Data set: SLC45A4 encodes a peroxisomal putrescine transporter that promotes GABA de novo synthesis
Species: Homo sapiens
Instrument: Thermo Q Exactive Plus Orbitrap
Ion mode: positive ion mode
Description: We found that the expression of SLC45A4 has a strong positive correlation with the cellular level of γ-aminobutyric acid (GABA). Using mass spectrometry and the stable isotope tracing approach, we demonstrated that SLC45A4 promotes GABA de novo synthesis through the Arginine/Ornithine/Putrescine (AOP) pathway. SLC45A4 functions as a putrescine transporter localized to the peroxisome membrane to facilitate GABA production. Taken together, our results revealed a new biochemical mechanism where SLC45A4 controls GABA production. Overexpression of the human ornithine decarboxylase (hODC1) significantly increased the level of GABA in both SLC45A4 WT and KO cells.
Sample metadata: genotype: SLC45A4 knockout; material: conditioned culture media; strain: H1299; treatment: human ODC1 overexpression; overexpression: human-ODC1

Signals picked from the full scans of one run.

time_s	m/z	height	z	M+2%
244	685.849	8.0e4	-	-
244	350.327	6.5e4	-	-
244	74.061	4.9e4	-	-
245	550.915	3.1e5	1	-
245	591.938	2.8e5	1	72
245	539.882	2.8e5	-	-
245	574.913	2.7e5	1	-
245	657.945	2.4e5	1	-
245	555.891	2.3e5	-	-
245	478.860	2.1e5	1	-
245	567.942	2.1e5	-	-
245	573.912	1.5e5	-	-
245	586.964	1.5e5	-	-
245	533.887	1.2e5	-	-
245	611.944	8.3e4	-	-
245	596.916	8.3e4	-	-
245	616.917	8.0e4	-	-
245	605.867	6.9e4	-	-
245	672.409	6.4e4	-	-
245	828.677	6.1e4	-	-
245	610.931	1.3e5	-	-
245	512.896	1.2e5	-	-
245	599.914	1.0e5	-	-
245	593.904	7.6e4	-	-
245	606.871	6.9e4	-	-
245	631.964	5.2e4	-	-
245	424.364	4.6e4	-	-
246	492.317	1.1e5	-	-
246	556.886	7.8e4	-	-
246	496.304	6.3e4	-	-
246	312.165	5.6e4	-	-
246	138.066	5.3e4	-	-
246	568.898	5.1e4	-	-
246	587.910	4.9e4	-	-
246	400.254	4.6e4	-	-
246	527.877	4.5e4	-	-
246	242.100	5.2e4	-	-
246	304.285	5.2e4	-	-
246	191.128	4.5e4	-	-
248	253.191	4.5e4	-	-
249	121.125	5.2e4	-	-
249	406.280	3.0e5	1	-
249	420.270	5.1e4	-	-
249	459.304	4.8e4	-	-
249	430.266	4.5e4	-	-
249	196.155	4.7e4	-	-
250	322.186	5.7e4	-	-
250	574.942	1.6e5	-	-
250	593.904	7.0e4	-	-
250	575.914	5.5e4	-	-
251	581.918	2.5e5	1	-
251	595.915	2.3e5	-	-
251	591.938	2.3e5	1	-
251	521.867	1.4e5	-	-
251	610.931	1.1e5	-	-
251	605.867	9.6e4	-	-
251	527.876	9.3e4	-	-
251	567.904	8.9e4	-	-
251	388.212	8.1e4	-	-
251	556.886	6.5e4	-	-
251	282.155	5.5e4	-	-
251	568.898	5.4e4	-	-
251	655.950	5.0e4	-	-
251	617.948	4.6e4	-	-
251	658.947	4.5e4	-	-
251	177.112	4.5e4	-	-
251	643.929	2.2e5	1	-
251	562.895	1.6e5	-	-
251	256.264	4.7e4	-	-
251	570.881	5.8e4	-	-
251	641.933	5.1e4	-	-
252	300.114	6.0e4	-	-
253	430.265	4.8e4	-	-
253	200.201	5.6e4	-	-
253	86.061	5.4e4	-	-
253	253.045	4.7e4	-	-
253	145.097	4.6e4	-	-
254	338.108	1.1e5	-	-
254	249.073	6.7e4	-	-
254	213.160	4.6e4	-	-
255	128.954	5.9e4	-	-
255	127.062	5.0e4	-	-
255	148.114	1.2e5	-	-
255	121.040	5.2e4	-	-
255	573.912	5.0e4	-	-
255	446.260	5.0e4	-	-
255	196.155	4.9e4	-	-
255	562.846	4.7e4	-	-
255	617.947	4.7e4	-	-
256	100.051	7.9e4	-	-
256	616.918	5.2e4	-	-
256	533.885	6.2e4	-	-
256	197.122	4.6e4	-	-
256	581.898	1.7e5	-	-
256	629.913	1.4e5	-	-
256	610.931	7.4e4	-	-
256	593.939	5.9e4	-	-
256	596.915	5.1e4	-	-
256	619.883	4.9e4	-	-
256	585.898	4.8e4	-	-
256	596.936	4.7e4	-	-
256	644.931	4.7e4	-	-
257	353.117	1.7e5	-	-
257	106.087	1.4e5	-	-
257	598.928	1.1e5	-	-
257	402.234	8.8e4	-	-
257	539.900	6.5e4	-	-
257	244.264	6.4e4	-	-
257	512.896	5.0e4	-	-
257	268.212	4.7e4	-	-
257	393.266	6.5e4	-	-
257	93.022	6.1e4	-	-
257	415.278	5.8e4	-	-
257	239.089	1.1e5	-	-
259	172.058	8.7e4	-	-
259	179.128	4.5e4	-	-
259	192.123	7.5e4	-	-
260	509.847	1.1e5	-	-
260	524.881	1.1e5	-	-
260	615.899	7.2e4	-	-
260	592.940	5.1e4	-	-
260	146.081	4.6e4	-	-
260	613.945	4.5e4	-	-
260	558.877	5.4e4	-	-
260	291.253	5.1e4	-	-
260	611.944	4.9e4	-	-
260	238.165	6.2e4	-	-
260	293.196	5.9e4	-	-
260	169.127	5.9e4	-	-
261	210.185	4.5e4	-	-
261	90.092	1.5e5	-	-
261	120.056	5.7e4	-	-
261	385.210	1.0e5	-	-
261	119.086	4.9e4	-	-
262	358.207	1.5e5	-	-
262	101.071	2.1e5	-	-
262	153.103	5.3e4	-	-
263	265.177	1.3e5	-	-
263	157.170	5.3e4	-	-
263	182.139	5.1e4	-	-
263	113.035	4.6e4	-	-
264	103.087	9.4e4	-	-
264	194.147	7.8e4	-	-
264	306.264	6.6e4	-	-
264	572.893	1.5e5	-	-
264	555.866	1.4e5	-	-
264	567.883	5.9e4	-	-
264	230.175	5.3e4	-	-
264	611.944	5.2e4	-	-
264	558.877	4.8e4	-	-
264	539.900	4.7e4	-	-
264	567.941	4.6e4	-	-
264	533.885	4.5e4	-	-
264	550.875	2.0e5	1	-
264	512.859	1.4e5	-	-
264	529.886	1.0e5	-	-
264	567.903	8.8e4	-	-
264	222.149	6.3e4	-	-
264	536.859	5.7e4	-	-
264	602.926	4.9e4	-	-
265	120.102	4.6e4	-	-
265	195.186	4.5e4	-	-
266	221.140	9.7e4	-	-
266	272.259	5.2e4	-	-
266	111.067	6.9e4	-	-
267	247.227	5.5e4	-	-
267	400.254	4.6e4	-	-
267	219.110	9.2e4	-	-
267	264.254	5.8e4	-	-
267	153.077	4.8e4	-	-
267	492.317	3.1e5	1	-
267	392.265	9.6e4	-	-
267	84.056	7.7e4	-	-
267	474.249	7.2e4	-	-
267	141.066	5.9e4	-	-
267	252.181	5.6e4	-	-
268	314.181	3.0e5	-	-
268	114.103	2.9e5	-	-
268	257.100	2.1e5	-	-
268	393.298	1.3e5	1	-
268	399.178	1.2e5	-	-
268	167.013	1.2e5	-	-
268	100.087	8.1e4	-	-
268	235.154	7.6e4	-	-
268	184.986	7.2e4	-	-
268	139.087	4.7e4	-	-
268	332.183	4.5e4	-	-
268	207.159	9.7e4	-	-
268	198.149	5.2e4	-	-
268	112.113	4.9e4	-	-
269	234.170	5.6e4	-	-
269	88.040	5.5e4	-	-
269	555.925	8.2e4	-	-
269	559.920	6.8e4	-	-
269	202.144	6.6e4	-	-
269	101.060	6.2e4	-	-
269	270.279	6.2e4	-	-
269	183.077	5.5e4	-	-
269	204.102	5.3e4	-	-
269	247.154	4.7e4	-	-
